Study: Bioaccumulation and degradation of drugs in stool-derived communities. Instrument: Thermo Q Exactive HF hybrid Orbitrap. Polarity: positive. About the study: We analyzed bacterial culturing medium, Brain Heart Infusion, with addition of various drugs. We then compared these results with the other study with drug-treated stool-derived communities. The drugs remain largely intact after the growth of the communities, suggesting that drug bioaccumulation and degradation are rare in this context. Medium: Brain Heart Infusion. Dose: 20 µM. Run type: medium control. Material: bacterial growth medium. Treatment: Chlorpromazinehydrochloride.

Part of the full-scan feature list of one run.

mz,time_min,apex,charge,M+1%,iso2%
551.195,3.05,5.3e5,-,-,-
476.711,3.05,4.3e5,-,-,-
475.324,3.05,3.4e5,-,-,-
446.225,3.05,3.3e5,-,-,-
388.712,3.05,3.3e5,-,-,-
280.681,3.05,3.3e5,-,-,-
349.172,3.06,1.9e6,-,-,-
259.627,3.06,1.5e6,2,20,-
390.198,3.06,1.4e6,-,-,-
238.166,3.06,7.0e5,-,-,-
300.198,3.06,6.3e5,2,22,-
377.167,3.06,6.0e5,-,-,-
515.264,3.06,5.3e5,-,-,-
518.247,3.06,5.0e5,-,-,-
401.263,3.06,4.9e5,-,-,-
308.159,3.06,4.7e5,-,-,-
401.895,3.06,4.4e5,3,66,-
587.806,3.06,4.2e5,2,51,-
257.671,3.06,3.3e5,-,-,-
491.788,3.07,1.9e6,2,43,-
236.156,3.07,3.8e5,-,-,-
328.194,3.07,8.2e5,3,43,-
420.715,3.07,6.6e5,2,51,-
200.637,3.07,6.6e5,-,-,-
156.593,3.07,4.9e5,-,-,-
373.178,3.07,3.3e5,-,-,-
151.035,3.08,1.1e6,1,13,14
587.310,3.08,4.5e5,-,-,-
178.071,3.08,4.1e5,-,-,-
484.780,3.08,3.7e5,2,41,-
251.161,3.08,3.7e5,-,-,-
475.739,3.08,3.2e5,-,-,-
187.629,3.09,7.7e5,-,-,-
142.590,3.09,7.2e5,-,-,-
380.217,3.09,6.8e5,2,55,-
201.632,3.09,5.1e5,-,-,-
173.626,3.09,5.0e5,2,16,-
261.037,3.09,3.7e5,-,-,-
352.118,3.10,8.7e5,-,-,-
477.773,3.10,4.8e5,-,-,-
